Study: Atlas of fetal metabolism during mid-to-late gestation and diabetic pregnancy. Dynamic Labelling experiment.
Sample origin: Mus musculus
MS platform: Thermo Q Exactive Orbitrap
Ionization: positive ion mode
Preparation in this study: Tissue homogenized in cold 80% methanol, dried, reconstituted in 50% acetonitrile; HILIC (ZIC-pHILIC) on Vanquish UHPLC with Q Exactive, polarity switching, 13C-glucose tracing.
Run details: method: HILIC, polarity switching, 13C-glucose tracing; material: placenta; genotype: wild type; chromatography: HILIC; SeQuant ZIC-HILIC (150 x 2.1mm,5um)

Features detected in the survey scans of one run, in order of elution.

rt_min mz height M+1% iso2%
1.83 279.1589 3.9e4 - -
1.83 239.1639 3.2e4 - -
1.83 257.1489 3.0e4 - -
1.83 227.2004 2.9e4 - -
1.83 369.0225 2.7e4 - -
1.83 199.1691 2.6e4 - -
1.83 81.0704 2.5e4 - -
1.83 147.0802 1.9e4 - -
1.89 312.2525 7.1e4 - -
1.89 308.2215 5.4e4 - -
1.89 205.0856 4.7e4 - -
1.89 109.0650 3.8e4 - -
1.89 181.1220 3.8e4 - -
1.89 115.0754 3.7e4 - -
1.89 139.0752 3.7e4 - -
1.89 330.2634 3.5e4 - -
1.89 165.0909 3.3e4 - -
1.89 101.0599 3.3e4 - -
1.89 113.0598 2.7e4 - -
1.89 183.1378 2.7e4 - -
1.89 187.1262 1.9e4 - -
1.94 195.1378 9.4e4 - -
1.94 180.1017 7.3e4 - -
1.94 169.0858 7.1e4 - -
1.94 151.1116 5.9e4 - -
1.94 104.1073 5.3e4 - -
1.94 141.0908 5.1e4 - -
1.94 137.0960 5.0e4 - -
1.94 227.1273 4.9e4 - -
1.94 85.0279 3.0e4 - -
1.94 290.2684 2.6e4 - -
1.94 111.0443 2.2e4 - -
1.94 127.1118 2.1e4 - -
1.94 208.1331 1.9e4 - -
1.94 213.1595 1.8e4 - -
1.99 122.0965 7.8e4 - -
1.99 313.1749 6.9e4 - -
1.99 207.1378 6.4e4 - -
1.99 328.2474 4.6e4 - -
1.99 111.1170 4.3e4 - -
